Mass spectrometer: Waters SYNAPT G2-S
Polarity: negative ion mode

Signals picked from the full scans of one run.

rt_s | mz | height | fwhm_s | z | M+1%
441 | 397.167 | 5.4e3 | 8 | 1 | 20
441 | 471.241 | 4.8e3 | 11 | - | -
441 | 913.340 | 3.0e3 | 5 | 1 | 67
441 | 539.321 | 2.9e3 | 7 | - | -
441 | 547.288 | 2.3e3 | 7 | - | -
441 | 649.394 | 2.3e3 | 6 | - | -
441 | 324.087 | 2.3e3 | 5 | - | -
441 | 857.311 | 2.2e3 | 5 | 1 | 68
441 | 396.209 | 1.3e3 | 8 | - | -
441 | 510.288 | 1.2e3 | 9 | - | -
441 | 313.072 | 1.2e3 | 7 | - | -
441 | 523.236 | 1.1e3 | 11 | - | -
442 | 373.259 | 6.4e3 | 11 | 1 | 21
442 | 873.341 | 3.9e3 | 3 | - | -
442 | 543.298 | 3.7e3 | 9 | 1 | 42
442 | 359.280 | 3.2e3 | 9 | - | -
442 | 355.118 | 3.0e3 | 5 | - | -
442 | 468.242 | 2.8e3 | 10 | - | -
442 | 480.278 | 2.7e3 | 8 | 1 | 34
442 | 583.209 | 2.6e3 | 6 | - | -
442 | 501.252 | 2.5e3 | 5 | - | -
442 | 541.283 | 2.2e3 | 13 | - | -
442 | 371.243 | 1.8e3 | 34 | - | -
442 | 325.202 | 1.4e3 | 23 | - | -
442 | 647.261 | 1.4e3 | 9 | - | -
442 | 313.034 | 1.2e3 | 9 | - | -
442 | 483.204 | 1.1e3 | 12 | - | -
442 | 875.349 | 1.1e3 | 5 | - | -
442 | 432.242 | 1.0e3 | 7 | - | -
442 | 491.299 | 9.7e2 | 41 | - | -
442 | 420.208 | 9.4e2 | 13 | - | -
443 | 585.303 | 8.9e3 | 4 | 1 | 40
443 | 929.507 | 8.4e3 | 3 | - | -
443 | 315.051 | 7.7e3 | 5 | - | -
443 | 533.308 | 6.0e3 | 9 | 1 | 26
443 | 450.288 | 4.3e3 | 4 | - | -
443 | 476.246 | 4.3e3 | 5 | - | -
443 | 781.296 | 3.7e3 | 4 | 1 | 48
443 | 827.477 | 2.7e3 | 3 | - | -
443 | 300.027 | 1.9e3 | 6 | - | -
